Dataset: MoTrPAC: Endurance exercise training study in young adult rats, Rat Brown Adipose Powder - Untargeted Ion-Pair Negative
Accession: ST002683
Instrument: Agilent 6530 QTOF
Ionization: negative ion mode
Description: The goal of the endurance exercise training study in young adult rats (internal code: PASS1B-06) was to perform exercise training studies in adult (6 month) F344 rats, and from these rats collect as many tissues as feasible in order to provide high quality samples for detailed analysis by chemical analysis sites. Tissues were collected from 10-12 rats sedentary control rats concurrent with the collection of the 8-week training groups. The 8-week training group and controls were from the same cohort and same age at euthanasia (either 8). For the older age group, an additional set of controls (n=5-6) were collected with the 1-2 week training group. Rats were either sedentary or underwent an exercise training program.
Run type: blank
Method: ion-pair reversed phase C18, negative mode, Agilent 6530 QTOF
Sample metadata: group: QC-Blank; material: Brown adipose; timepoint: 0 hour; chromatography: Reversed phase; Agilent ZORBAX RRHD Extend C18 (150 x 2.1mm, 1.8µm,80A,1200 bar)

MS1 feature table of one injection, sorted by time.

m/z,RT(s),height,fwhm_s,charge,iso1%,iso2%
680.960,243,1.8e3,30,-,-,-
432.952,243,1.8e3,11,-,-,-
767.807,243,1.5e3,11,-,-,-
573.958,244,2.8e3,13,-,-,-
307.931,244,2.5e3,44,-,-,-
616.932,244,2.4e3,38,-,-,-
446.905,244,2.0e3,68,-,-,-
585.849,244,2.0e3,31,-,-,-
468.886,244,1.9e3,16,-,-,-
655.970,244,1.9e3,19,-,-,-
614.921,244,1.9e3,6,-,-,-
749.850,244,1.8e3,29,-,-,-
407.905,244,1.7e3,65,-,-,-
527.902,244,1.7e3,22,-,-,-
374.892,244,1.6e3,42,-,-,-
675.950,244,1.6e3,19,-,-,-
538.918,244,1.6e3,10,-,-,-
654.842,244,1.5e3,5,-,-,-
505.870,245,2.4e3,146,-,-,-
656.949,245,2.4e3,31,-,-,-
614.982,245,1.8e3,66,-,-,-
667.927,245,1.8e3,50,-,-,-
714.958,245,1.7e3,67,-,-,-
751.933,245,1.5e3,17,-,-,-
689.907,246,2.2e3,75,-,-,-
578.934,246,2.1e3,31,-,-,-
716.934,246,1.8e3,14,-,-,-
465.917,246,1.8e3,44,-,-,-
774.920,246,1.6e3,13,-,-,-
663.860,246,1.5e3,23,-,-,-
533.943,246,1.5e3,9,-,-,-
423.866,247,2.5e3,115,-,-,-
536.916,247,2.1e3,30,-,-,-
734.920,247,2.0e3,12,-,-,-
507.863,247,1.8e3,14,-,-,-
387.027,247,1.6e3,28,-,-,-
705.883,248,2.8e3,18,-,-,-
607.906,248,2.4e3,37,-,-,-
707.878,248,2.0e3,12,-,-,-
549.951,248,1.8e3,31,-,-,-
416.928,248,1.7e3,7,-,-,-
443.818,248,1.7e3,23,-,-,-
548.875,248,1.7e3,11,-,-,-
632.886,248,1.5e3,7,-,-,-
410.939,249,4.3e3,256,-,-,-
603.809,249,2.2e3,88,-,-,-
605.798,249,2.1e3,24,-,-,-
205.846,249,2.1e3,4,-,-,-
392.855,249,1.8e3,11,-,-,-
749.928,249,1.8e3,56,-,-,-
811.900,249,1.7e3,7,-,-,-
710.882,249,1.7e3,17,-,-,-
474.859,249,1.6e3,16,-,-,-
609.915,249,1.5e3,10,-,-,-
263.994,249,1.5e3,36,-,-,-
553.940,250,2.3e3,92,-,-,-
732.932,250,2.1e3,47,-,-,-
554.868,250,1.9e3,23,-,-,-
704.901,250,1.7e3,26,-,-,-
589.861,250,1.6e3,14,-,-,-
593.953,251,3.3e3,89,-,-,-
570.921,251,2.1e3,44,-,-,-
683.824,251,2.1e3,30,-,-,-
512.942,251,2.0e3,26,-,-,-
371.885,251,1.8e3,7,-,-,-
425.862,251,1.8e3,12,-,-,-
693.924,252,2.3e3,32,-,-,-
635.945,252,1.9e3,23,-,-,-
369.916,252,1.8e3,12,-,-,-
409.960,252,1.8e3,13,-,-,-
485.887,252,1.6e3,39,-,-,-
656.837,252,1.6e3,10,-,-,-
789.857,252,1.5e3,4,-,-,-
532.919,253,3.1e3,15,-,-,-
632.956,253,2.2e3,102,-,-,-
372.892,253,2.2e3,7,-,-,-
729.899,253,2.1e3,15,-,-,-
629.875,253,2.0e3,12,-,-,-
565.891,253,2.0e3,10,-,-,-
528.908,253,1.9e3,24,-,-,-
662.922,253,1.8e3,21,-,-,-
675.953,253,1.7e3,24,-,-,-
676.943,253,1.7e3,4,-,-,-
612.917,253,1.7e3,8,-,-,-
634.885,253,1.6e3,14,-,-,-
667.841,253,1.5e3,16,-,-,-
649.887,253,1.5e3,7,-,-,-
663.850,253,1.5e3,6,-,-,-
652.920,254,2.1e3,4,-,-,-
668.934,254,1.7e3,25,-,-,-
468.884,254,1.7e3,17,-,-,-
327.956,254,1.6e3,22,-,-,-
772.909,254,1.5e3,11,-,-,-
353.963,255,4.2e3,118,-,-,-
658.941,255,2.4e3,46,-,-,-
656.957,255,2.3e3,6,-,-,-
614.922,255,2.1e3,7,-,-,-
613.915,255,2.1e3,32,-,-,-
568.927,255,2.0e3,24,-,-,-
507.867,255,1.9e3,12,-,-,-
640.965,255,1.9e3,52,-,-,-
545.015,255,1.8e3,31,-,-,-
660.931,255,1.7e3,14,-,-,-
250.981,255,1.7e3,46,-,-,-
481.893,255,1.6e3,9,-,-,-
265.829,255,1.5e3,6,-,-,-
583.853,256,2.0e3,97,-,-,-
527.909,256,1.9e3,15,-,-,-
647.895,256,1.8e3,6,-,-,-
526.909,256,1.5e3,7,-,-,-
448.916,257,2.1e3,16,-,-,-
205.846,257,1.6e3,16,-,-,-
523.794,257,1.5e3,12,-,-,-
465.875,258,1.9e3,10,-,-,-
477.959,258,1.5e3,20,-,-,-
234.012,260,2.1e3,7,-,-,-
371.890,261,1.9e3,7,-,-,-
633.943,261,1.9e3,11,-,-,-
648.920,261,1.8e3,13,-,-,-
787.886,261,1.6e3,11,-,-,-
489.905,262,1.9e3,31,-,-,-
704.912,262,1.6e3,18,-,-,-
787.896,262,1.5e3,17,-,-,-
650.932,263,2.1e3,22,-,-,-
705.876,263,1.9e3,8,-,-,-
470.880,263,1.8e3,24,-,-,-
478.885,263,1.7e3,23,-,-,-
393.965,264,1.9e3,21,-,-,-
143.992,264,1.8e3,65,-,-,-
475.969,264,1.5e3,14,-,-,-
325.903,264,1.5e3,51,-,-,-
565.893,265,1.8e3,15,-,-,-
678.821,265,1.8e3,13,-,-,-
532.980,265,1.7e3,81,-,-,-
423.829,265,1.6e3,42,-,-,-
638.874,265,1.5e3,12,-,-,-
585.842,266,1.7e3,7,-,-,-
156.945,266,1.7e3,28,-,-,-
732.932,267,2.3e3,25,-,-,-
669.936,267,2.2e3,83,-,-,-
513.946,267,1.9e3,35,-,-,-
408.832,267,1.7e3,15,-,-,-
823.849,267,1.6e3,17,-,-,-
805.874,267,1.5e3,23,-,-,-
102.976,268,2.1e3,21,-,-,-
635.939,268,1.6e3,17,-,-,-
375.996,268,1.6e3,13,-,-,-
698.935,268,1.5e3,9,-,-,-
566.903,268,1.5e3,9,-,-,-
613.917,269,2.2e3,28,-,-,-
649.886,269,1.5e3,9,-,-,-
720.973,269,1.5e3,11,-,-,-
731.896,269,1.5e3,9,-,-,-
527.817,270,1.9e3,36,-,-,-
709.878,270,1.8e3,13,-,-,-
756.947,270,1.8e3,7,-,-,-
512.944,270,1.8e3,14,-,-,-
716.934,270,1.5e3,10,-,-,-
573.905,270,1.5e3,5,-,-,-
407.855,271,2.3e3,53,-,-,-
552.887,271,2.2e3,24,-,-,-
652.925,271,2.0e3,13,-,-,-
660.856,271,2.0e3,35,-,-,-
448.915,271,1.8e3,14,-,-,-
578.932,271,1.7e3,21,-,-,-
736.848,271,1.5e3,8,-,-,-
572.942,271,1.5e3,11,-,-,-
586.934,272,2.2e3,23,-,-,-
747.864,272,2.0e3,21,-,-,-
734.924,272,1.9e3,29,-,-,-
829.877,272,1.6e3,13,-,-,-
710.880,272,1.6e3,17,-,-,-
605.807,272,1.5e3,10,-,-,-
591.941,272,1.5e3,14,-,-,-
412.933,273,3.5e3,167,-,-,-
550.887,273,2.4e3,67,-,-,-
656.842,273,2.0e3,19,-,-,-
589.866,273,1.6e3,13,-,-,-
523.907,274,3.1e3,119,-,-,-
762.901,274,1.7e3,15,-,-,-
490.836,274,1.7e3,27,-,-,-
685.816,274,1.6e3,17,-,-,-
680.957,274,1.6e3,15,-,-,-
707.878,275,2.2e3,34,-,-,-
614.921,275,1.9e3,41,-,-,-
507.865,275,1.9e3,53,-,-,-
601.819,275,1.9e3,12,-,-,-
751.936,275,1.7e3,20,-,-,-
547.919,275,1.5e3,11,-,-,-
472.863,276,1.8e3,48,-,-,-
655.969,276,1.6e3,21,-,-,-
526.903,276,1.5e3,15,-,-,-
750.934,276,1.5e3,17,-,-,-
507.927,277,2.6e3,121,-,-,-
554.876,277,2.0e3,38,-,-,-
628.872,277,1.9e3,83,-,-,-
102.976,277,1.8e3,13,-,-,-
465.872,277,1.6e3,16,-,-,-
771.902,277,1.6e3,16,-,-,-
634.954,277,1.6e3,6,-,-,-
